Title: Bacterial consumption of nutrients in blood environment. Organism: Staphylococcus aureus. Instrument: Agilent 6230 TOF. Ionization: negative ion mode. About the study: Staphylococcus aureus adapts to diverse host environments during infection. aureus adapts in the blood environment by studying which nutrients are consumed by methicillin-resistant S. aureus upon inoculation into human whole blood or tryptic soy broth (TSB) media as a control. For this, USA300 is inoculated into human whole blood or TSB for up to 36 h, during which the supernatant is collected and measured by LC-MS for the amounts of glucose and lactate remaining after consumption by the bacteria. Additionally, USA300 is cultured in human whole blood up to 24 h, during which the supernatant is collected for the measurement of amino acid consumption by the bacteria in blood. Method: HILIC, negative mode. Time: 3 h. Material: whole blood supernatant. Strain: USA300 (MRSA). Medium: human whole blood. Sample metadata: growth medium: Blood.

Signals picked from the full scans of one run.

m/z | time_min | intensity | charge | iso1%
359.043 | 5.17 | 2.5e4 | - | -
330.116 | 5.17 | 2.5e4 | - | -
279.992 | 5.17 | 1.8e4 | - | -
190.069 | 5.17 | 1.6e4 | - | -
329.115 | 5.17 | 1.4e4 | - | -
812.265 | 5.17 | 1.3e4 | - | -
343.106 | 5.17 | 1.3e4 | - | -
216.036 | 5.17 | 1.2e4 | - | -
206.002 | 5.17 | 9.7e3 | - | -
375.032 | 5.17 | 8.7e3 | - | -
480.202 | 5.17 | 7.9e3 | - | -
449.208 | 5.17 | 7.0e3 | - | -
130.956 | 5.17 | 6.8e3 | - | -
512.270 | 5.18 | 2.4e4 | - | -
604.314 | 5.18 | 1.5e4 | - | -
448.223 | 5.18 | 1.3e4 | - | -
313.158 | 5.18 | 1.1e4 | - | -
741.082 | 5.18 | 9.3e3 | - | -
124.978 | 5.18 | 9.3e3 | - | -
648.040 | 5.18 | 9.2e3 | - | -
534.250 | 5.18 | 8.8e3 | - | -
590.305 | 5.18 | 6.6e3 | - | -
522.071 | 5.20 | 2.2e4 | - | -
435.041 | 5.20 | 2.0e4 | - | -
266.004 | 5.20 | 1.9e4 | - | -
133.990 | 5.20 | 1.8e4 | - | -
407.151 | 5.20 | 1.5e4 | - | -
194.048 | 5.20 | 1.4e4 | - | -
457.023 | 5.20 | 1.4e4 | - | -
192.028 | 5.20 | 1.3e4 | - | -
626.058 | 5.20 | 1.2e4 | - | -
618.329 | 5.20 | 1.0e4 | - | -
910.116 | 5.20 | 1.0e4 | - | -
735.070 | 5.20 | 1.0e4 | - | -
675.133 | 5.20 | 1.0e4 | - | -
400.059 | 5.20 | 9.5e3 | - | -
366.046 | 5.20 | 9.1e3 | - | -
903.606 | 5.20 | 8.6e3 | 1 | 64
905.617 | 5.20 | 7.0e3 | - | -
385.966 | 5.20 | 6.8e3 | - | -
